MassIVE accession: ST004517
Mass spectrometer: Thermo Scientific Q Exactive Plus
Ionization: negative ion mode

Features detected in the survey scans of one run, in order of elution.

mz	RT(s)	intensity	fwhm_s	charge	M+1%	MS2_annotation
241.120	329	1.1e6	4	1	10
129.056	329	7.4e6	6	1	6
165.019	332	2.7e6	5	-	-
159.066	335	2.3e6	4	1	7
268.135	336	3.6e6	4	1	13
339.166	336	2.8e6	3	1	15
243.172	336	1.4e6	3	1	13
223.109	339	2.0e6	3	1	11
165.019	339	9.6e6	2	1	11
121.030	340	2.0e6	4	1	7
305.070	340	3.9e6	3	1	13
286.177	341	1.3e6	3	1	12
229.098	342	1.4e6	4	-	-
421.137	355	1.3e6	3	1	19
383.192	359	2.7e6	2	1	18
285.171	360	1.5e7	3	1	16
348.167	360	1.6e6	3	1	16
217.108	369	1.7e6	3	1	10
441.013	373	4.8e6	3	1	14
458.003	373	3.7e6	5	1	13
299.150	373	2.4e6	4	1	16
445.007	373	1.4e6	3	1	14
461.997	373	1.1e6	5	1	13
363.145	373	1.0e6	3	1	25
131.071	374	2.0e6	4	1	6
172.098	376	1.6e6	4	1	8
427.218	379	2.3e6	3	1	19
190.051	383	1.8e6	3	1	10
287.187	384	8.6e6	3	1	16
187.007	385	3.4e6	4	1	7
172.098	393	1.3e6	4	1	8
159.066	393	1.5e7	3	1	8
115.076	393	1.2e6	3	1	5
243.124	394	1.2e6	3	1	12
300.193	396	1.3e6	4	1	15	C14H26N3O4-
471.245	397	1.9e6	3	1	23
163.040	398	1.1e6	3	-	-
209.046	400	2.6e6	3	1	10
163.040	401	2.2e6	4	-	-
285.171	401	1.5e6	4	1	16
163.040	405	2.7e6	3	-	-
163.040	409	1.1e7	3	1	10
119.050	409	1.4e6	3	1	8
159.066	411	1.2e6	4	1	7
323.161	412	1.4e6	3	1	17
515.271	413	1.9e6	3	1	24
173.082	415	6.8e6	2	1	9
165.056	417	2.0e7	4	-	-
165.056	419	2.4e7	2	-	-
165.056	423	5.7e7	4	1	10
165.056	425	9.9e7	2	1	10	C9H9O3-
331.119	425	1.1e7	3	1	19
211.061	425	1.0e7	4	1	11	C10H11O5-
121.066	425	7.6e6	4	1	9
119.050	425	3.5e6	4	1	7
353.101	425	1.5e6	4	1	23
311.150	425	1.4e6	3	1	16
283.155	427	1.4e6	3	1	17
559.297	428	2.0e6	3	1	25
218.086	436	1.1e6	3	1	9
193.051	438	2.2e6	4	1	10
285.171	438	3.1e6	4	1	16
348.167	438	1.2e6	4	1	16
603.324	441	1.3e6	3	1	29
329.103	442	1.8e6	3	1	18
217.108	442	1.1e6	3	1	10	C10H17O5-
647.350	453	1.1e6	3	1	32
306.135	454	1.7e6	3	1	16
323.162	456	2.7e6	3	1	17
415.202	457	2.3e6	3	1	19	C18H31N4O5S-
327.088	467	2.2e6	3	1	19
144.046	475	1.6e6	4	-	-
811.478	477	1.4e6	3	1	39
144.045	478	3.2e6	4	1	9
487.237	478	1.5e6	3	1	30
315.124	481	4.3e6	3	1	19
283.068	483	1.9e6	3	1	7
855.530	487	1.2e6	3	1	40
424.191	491	1.6e6	3	1	21
187.098	494	1.8e7	3	1	9
899.559	495	1.4e6	3	1	43
245.140	501	4.9e6	3	1	13
295.155	502	4.1e6	3	1	18	C16H23O5-
329.103	503	1.4e6	3	1	19
943.570	504	1.2e6	3	1	47
417.159	506	2.5e6	4	1	21
337.177	507	1.1e6	3	1	17
389.124	521	4.7e6	4	1	22
271.192	522	2.4e6	3	1	15
200.129	522	1.9e6	3	1	11
413.200	522	3.9e6	3	1	23
317.151	525	3.0e6	3	1	18
459.170	528	1.9e6	3	1	24
199.098	532	3.8e6	5	1	10
389.124	533	3.0e6	3	1	21
200.129	534	1.9e6	4	1	10	C10H18NO3-
243.124	536	4.9e6	4	1	12
297.098	536	1.7e6	3	1	15
283.119	538	4.3e6	4	1	15
317.151	542	2.6e6	3	1	18
357.102	546	1.0e6	3	1	18
527.269	549	1.9e6	3	1	32
319.166	550	1.2e7	3	1	18	C17H23N2O4-
382.162	550	1.1e6	3	1	18
112.986	555	1.0e6	9	-	-
201.113	562	3.3e6	4	1	11
591.319	569	4.0e6	7	1	37
201.113	570	4.7e6	4	1	10
593.334	570	5.1e7	4	1	38
656.330	570	1.7e6	4	1	38
1187.700	570	1.6e6	3	1	73
363.193	571	7.8e6	4	1	20
426.188	571	1.9e6	4	1	22
385.169	572	1.1e6	4	-	-
272.093	573	1.1e6	3	1	16	C15H14NO4-
112.986	584	1.1e6	7	-	-
112.986	588	1.1e6	3	-	-
112.986	600	1.1e6	9	-	-
468.214	604	1.4e6	3	1	26
475.234	612	3.9e6	3	1	28
112.986	615	1.1e6	6	-	-
251.129	626	1.8e6	4	1	15	C14H19O4-
112.986	626	1.2e6	8	-	-
453.286	628	1.4e6	3	1	29	C25H41O7-
407.281	628	1.2e6	3	1	26	C24H39O5-
285.114	628	1.5e6	3	1	17	C17H17O4-
112.986	632	1.2e6	15	-	-
305.187	633	3.3e6	3	1	18
351.193	633	2.8e6	3	1	19	C18H27N2O5-
276.161	633	2.9e6	3	1	17	C16H22NO3-
473.218	634	2.1e6	3	1	28
290.144	636	5.5e6	7	1	14
271.062	636	1.5e6	4	1	17
379.213	640	2.6e6	4	1	22	C21H31O6-
215.129	643	2.3e6	4	1	11
112.986	646	1.1e6	2	-	-
471.243	651	1.4e6	3	1	28
112.986	652	1.2e6	5	-	-
415.216	653	1.5e6	4	1	22
471.203	657	1.5e6	4	1	28
345.229	657	3.6e6	4	1	20	C18H33O6-
112.986	659	1.3e6	4	-	-
290.143	661	3.8e6	5	1	13	C13H24NO4S-
227.129	661	2.3e6	6	1	12
301.072	663	7.9e6	4	1	17
297.113	663	2.3e7	4	1	21
360.109	663	6.8e6	5	1	19
382.130	663	3.6e6	4	1	21
343.119	663	2.4e6	4	1	20
112.986	663	1.4e6	4	-	-
333.090	663	1.1e6	4	1	19
403.270	664	3.4e6	8	1	25
314.144	664	6.1e6	4	1	16
469.281	665	2.0e6	3	1	28
112.986	671	1.5e6	8	-	-
503.229	671	9.9e6	3	1	30
487.237	673	1.1e7	3	1	26
513.344	675	2.0e6	3	1	30	C28H49O8-
469.227	675	2.8e6	3	1	28
357.062	676	8.7e6	2	1	20
112.986	676	1.3e6	2	-	-
453.286	679	7.6e6	3	1	27	C25H41O7-
407.280	679	6.4e6	3	1	27	C24H39O5-
257.082	679	1.6e6	3	1	15
471.243	679	1.1e6	4	1	30
401.088	681	2.4e7	4	1	21
112.986	681	1.4e6	5	-	-
517.245	683	7.3e7	3	1	31
580.240	683	6.5e6	4	1	30
1035.537	683	4.3e6	3	1	62
316.159	683	1.7e6	5	1	15	C15H26NO4S-
602.261	683	1.6e6	4	1	33
585.232	683	1.2e6	4	1	36	C29H38NaO11-
399.148	684	9.0e6	4	1	21	C19H27O7S-
491.120	686	2.3e7	3	1	26
508.110	686	1.2e6	2	1	24
112.986	686	1.5e6	8	-	-
483.333	686	1.1e6	3	1	31
301.202	687	5.4e6	3	1	17
229.145	688	3.0e7	3	1	13	C12H21O4-
569.316	688	3.6e6	2	1	35
531.300	690	2.8e6	3	1	30	C27H47O8S-
535.146	691	2.2e6	3	1	27
331.249	691	1.3e6	3	1	20
112.986	692	1.4e6	4	-	-
423.287	692	1.3e6	3	1	26	C23H39N2O5-
513.344	692	1.2e6	4	1	33
522.235	692	1.2e6	3	1	30
459.239	693	2.6e7	3	1	28
301.156	693	1.8e6	3	1	17	C17H21N2O3-
298.145	693	1.6e6	3	1	20
579.172	695	1.5e6	3	1	29
287.223	696	3.8e6	3	1	17	C16H31O4-
481.318	696	2.4e6	4	1	29
301.156	697	2.8e6	3	1	18
623.199	698	1.5e6	3	1	34
300.161	699	1.6e6	4	1	15	C18H22NO3-
112.986	699	1.4e6	6	-	-
667.224	700	1.3e6	3	1	33
471.242	701	4.4e7	3	1	27
